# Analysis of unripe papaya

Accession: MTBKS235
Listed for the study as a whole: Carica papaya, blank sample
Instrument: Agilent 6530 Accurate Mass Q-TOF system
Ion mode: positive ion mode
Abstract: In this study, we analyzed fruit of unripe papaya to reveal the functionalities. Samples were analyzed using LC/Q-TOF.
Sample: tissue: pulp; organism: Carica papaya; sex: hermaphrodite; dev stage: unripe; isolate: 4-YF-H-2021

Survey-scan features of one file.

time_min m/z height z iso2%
41.28 698.589 1.4e3 - -
41.30 420.315 1.9e3 - -
41.30 763.557 1.6e3 - -
41.30 516.425 1.2e3 - -
41.30 695.493 2.8e3 - -
41.31 708.497 1.9e3 - -
41.31 740.627 1.2e3 - -
41.31 672.528 1.5e3 - -
41.32 787.597 2.8e3 1 -
41.32 698.577 1.2e3 - -
41.32 818.632 1.2e3 - -
41.35 798.536 2.0e3 - -
41.35 678.465 2.0e3 1 -
41.35 735.564 2.7e3 - -
41.35 369.424 1.2e3 - -
41.36 782.563 2.3e3 - -
41.38 763.558 1.4e3 - -
41.38 172.096 2.2e3 - -
41.38 788.596 1.5e3 1 -
41.40 427.371 1.8e3 - -
41.40 672.417 1.4e3 - -
41.40 636.418 1.8e3 - -
41.40 672.522 1.4e3 - -
41.41 763.569 1.6e3 - -
41.41 679.462 1.2e3 - -
41.42 130.049 1.7e3 - -
41.42 707.493 1.4e3 - -
41.46 172.094 1.9e3 - -
41.47 788.600 1.4e3 - -
41.47 420.316 1.5e3 - -
41.51 124.085 1.2e3 - -
41.52 666.431 1.4e3 - -
41.52 172.098 2.2e3 - -
41.54 279.155 1.4e3 - -
41.55 155.133 1.3e3 - -
41.57 228.194 2.0e3 - -
41.57 658.517 1.3e3 1 -
41.58 279.160 1.3e3 - -
41.59 716.521 1.2e3 - -
41.61 279.157 1.3e3 - -
41.63 118.085 3.3e3 - -
41.64 704.511 1.2e3 - -
41.64 786.594 1.9e3 - -
41.65 112.086 1.9e3 - -
41.66 228.195 1.6e3 - -
41.73 722.504 1.3e3 - -
41.75 230.244 1.3e3 - -
41.78 690.502 1.4e3 - -
41.80 149.021 1.2e3 - -
41.85 141.112 2.7e3 - -
41.85 734.559 1.4e3 - -
41.86 277.084 1.2e3 - -
41.87 261.108 3.8e3 - -
41.87 694.498 1.4e3 - -
41.87 182.187 1.3e3 - -
41.88 279.156 1.2e3 - -
41.89 230.245 1.4e3 - -
41.91 114.089 1.5e3 - -
41.94 130.049 1.5e3 - -
41.98 157.081 1.3e3 - -
41.99 270.169 1.2e3 - -
41.99 157.086 1.2e3 - -
42.01 239.127 3.8e3 - -
42.08 270.169 1.4e3 - -
42.09 338.340 1.3e3 - -
42.10 228.195 1.4e3 - -
42.12 228.193 1.6e3 - -
42.13 261.107 3.2e3 1 -
42.14 59.056 1.4e3 - -
42.18 130.157 1.2e3 - -
42.18 419.312 1.4e3 1 -
42.19 228.194 1.5e3 - -
42.19 270.170 1.3e3 - -
42.21 172.096 1.9e3 - -
42.23 144.981 1.3e3 - -
42.23 158.081 1.5e3 - -
42.24 270.167 1.4e3 - -
42.25 261.109 3.3e3 - -
42.27 112.086 1.2e3 - -
42.31 114.090 1.6e3 - -
42.43 130.049 1.7e3 - -
42.43 107.070 1.4e3 - -
42.45 261.108 1.7e3 - -
42.46 223.989 1.5e3 - -
42.55 169.051 1.3e3 - -
42.55 152.035 2.3e3 - -
42.57 118.086 1.7e3 - -
42.58 261.108 1.3e3 - -
42.60 114.091 1.3e3 - -
42.60 296.938 1.7e3 - -
42.62 128.026 2.2e3 - -
42.62 144.980 1.4e3 - -
42.63 163.133 3.5e3 - -
42.63 337.972 1.6e3 - -
42.63 266.015 1.3e3 - -
42.64 68.982 1.9e3 - -
42.64 268.946 1.4e3 - -
42.64 172.096 1.2e3 - -
42.64 297.942 1.2e3 - -
42.64 282.028 1.8e3 - -
42.67 129.022 2.2e3 - -
42.68 170.048 1.6e3 - -
42.68 153.032 2.6e3 - -
42.68 66.019 2.1e3 - -
42.69 266.014 1.5e3 - -
42.69 243.000 1.3e3 - -
42.69 183.962 2.4e3 - -
42.69 337.966 2.0e3 - -
42.70 296.942 2.1e3 - -
42.70 298.941 1.3e3 - -
42.70 241.002 3.0e3 - -
42.70 184.968 2.4e3 - -
42.71 128.024 3.4e3 - -
42.71 239.127 3.1e3 1 -
42.71 152.036 3.3e3 - -
42.72 265.013 3.8e3 - -
42.74 169.051 2.0e3 - -
42.74 185.065 1.8e3 - -
42.74 242.003 1.5e3 - -
42.75 242.999 1.2e3 - -
42.76 267.011 1.2e3 - -
42.80 141.956 1.2e3 - -
42.82 184.974 2.3e3 - -
42.82 257.939 1.5e3 - -
42.82 183.964 1.7e3 - -
42.83 312.917 1.6e3 - -
42.84 172.097 1.4e3 - -
42.85 312.923 1.8e3 - -
42.86 256.980 2.0e3 - -
42.86 184.982 2.4e3 - -
42.88 185.068 1.3e3 - -
42.89 312.918 1.8e3 - -
42.91 257.941 1.8e3 - -
42.92 153.033 2.0e3 - -
42.92 256.977 1.5e3 - -
42.93 143.958 2.2e3 - -
42.93 143.995 1.3e3 - -
42.93 99.969 2.1e3 - -
42.95 185.064 1.2e3 - -
42.96 167.010 1.4e3 - -
42.96 265.015 1.2e3 - -
42.98 145.954 1.2e3 - -
42.98 239.965 3.6e3 - -
42.98 225.984 1.6e3 - -
43.00 257.937 1.3e3 - -
43.00 261.108 1.4e3 - -
43.01 184.984 2.2e3 - -
43.01 328.900 1.4e3 - -
43.02 255.940 1.4e3 - -
43.03 184.981 2.0e3 - -
43.03 141.958 1.8e3 - -
43.03 129.021 1.3e3 - -
43.04 128.023 1.5e3 - -
43.05 224.989 1.5e3 - -
43.05 223.992 3.7e3 - -
43.06 163.130 2.8e3 - -
43.06 239.128 2.5e3 - -
43.06 141.961 1.9e3 - -
43.07 223.988 3.7e3 - -
43.07 239.965 3.4e3 - -
43.08 140.961 1.9e3 - -
43.13 128.023 1.9e3 - -
43.13 256.976 1.3e3 - -
43.17 140.961 1.9e3 - -
43.17 223.988 3.6e3 - -
43.17 152.038 1.6e3 - -
43.17 225.984 1.3e3 - -
43.19 256.979 1.2e3 - -
43.20 169.051 1.4e3 - -
43.21 184.983 1.5e3 - -
43.22 140.962 1.8e3 - -
43.27 239.127 2.0e3 - -
43.27 255.938 1.4e3 - -
43.27 261.110 1.2e3 - -
43.29 153.033 1.6e3 - -
43.30 198.940 3.3e3 - -
43.30 261.107 1.2e3 - -
43.31 149.951 1.5e3 - -
43.32 239.966 2.3e3 - -
43.32 239.127 1.8e3 - -
43.33 140.963 2.1e3 - -
43.33 182.970 2.2e3 - -
43.34 239.130 1.9e3 - -
43.34 143.959 1.6e3 - -
43.37 239.966 2.1e3 - -
43.37 140.961 1.7e3 - -
43.37 255.941 1.4e3 - -
43.37 153.034 1.3e3 - -
43.37 184.982 1.6e3 - -
43.38 149.953 2.0e3 - -
43.40 182.964 2.3e3 - -
43.41 239.130 2.0e3 - -
43.42 255.937 1.4e3 - -
43.42 129.020 1.3e3 - -
43.44 118.086 1.2e3 - -
43.45 239.128 2.0e3 - -
43.46 151.949 1.7e3 - -
43.47 153.032 1.4e3 - -
43.48 224.989 1.2e3 - -
43.49 214.914 1.6e3 - -
43.51 182.966 1.9e3 - -
43.51 128.024 1.4e3 - -
43.52 146.980 2.4e3 - -
43.53 239.127 1.7e3 - -
43.60 239.966 1.8e3 - -
43.61 182.970 2.0e3 - -
43.62 922.010 1.8e3 - -
43.63 151.951 1.9e3 - -
43.65 214.914 2.0e3 - -
43.65 239.129 1.8e3 - -
43.71 239.964 1.4e3 - -
43.71 158.971 1.7e3 - -
43.72 128.023 1.3e3 - -
43.73 255.941 1.7e3 - -
43.74 152.038 1.4e3 - -
43.75 182.974 2.3e3 - -
43.76 255.939 2.3e3 - -
43.77 140.959 1.2e3 - -
43.81 182.973 1.8e3 - -
43.81 153.033 1.2e3 - -
43.82 198.942 2.0e3 - -
43.85 153.034 1.3e3 - -
43.88 105.955 2.7e3 - -
43.89 198.939 2.1e3 - -
43.91 151.949 2.6e3 - -
43.92 158.970 1.6e3 - -
43.92 118.085 1.2e3 - -
43.93 223.988 2.8e3 - -
43.93 182.971 2.0e3 - -
43.96 163.132 2.3e3 - -
43.96 169.053 1.2e3 - -
44.02 158.969 1.8e3 - -
44.03 182.973 2.0e3 - -
44.04 146.981 1.9e3 - -
44.04 105.956 2.6e3 - -
44.06 128.023 1.5e3 - -
44.09 255.941 1.8e3 - -
44.10 239.965 1.4e3 - -
44.11 163.074 1.3e3 - -
44.12 214.915 2.0e3 - -
44.13 146.979 1.9e3 - -
44.14 223.988 2.5e3 - -
44.15 255.938 2.4e3 - -
44.15 158.971 1.9e3 - -
44.16 153.949 1.8e3 - -
44.18 239.128 1.5e3 - -
44.18 158.968 1.7e3 - -
44.20 121.051 1.5e3 - -
44.20 182.974 2.1e3 - -
44.21 214.914 1.6e3 - -
44.22 198.941 1.5e3 - -
44.23 140.956 1.3e3 - -
44.26 182.970 1.7e3 - -
44.27 146.981 1.7e3 - -
44.28 158.971 2.1e3 - -
44.29 255.941 2.4e3 - -
44.30 152.036 1.6e3 - -
44.30 239.966 1.5e3 - -
44.32 128.024 1.3e3 - -
44.33 239.967 1.4e3 - -
44.34 146.979 1.4e3 - -
44.35 255.940 2.5e3 - -
44.37 140.955 1.7e3 - -
44.38 182.976 1.9e3 - -
44.40 128.023 1.4e3 - -
44.42 182.973 2.0e3 - -
44.45 223.988 2.6e3 - -
44.46 239.964 1.3e3 - -
44.48 140.956 1.5e3 - -
44.52 182.971 1.9e3 - -
44.54 146.980 1.4e3 - -
44.56 153.948 1.3e3 - -
44.58 140.957 1.6e3 - -
44.59 255.938 2.6e3 - -
44.67 214.912 1.7e3 - -
44.68 182.972 2.0e3 - -
44.72 152.036 1.4e3 - -
44.73 128.023 1.4e3 - -
44.76 223.989 2.5e3 - -
44.77 214.916 1.5e3 - -
44.78 158.968 2.6e3 - -
44.79 128.024 1.3e3 - -
44.82 214.913 1.5e3 - -
44.82 182.973 2.2e3 - -
44.83 214.916 1.4e3 - -
44.95 182.972 1.9e3 - -
44.96 214.910 1.4e3 - -
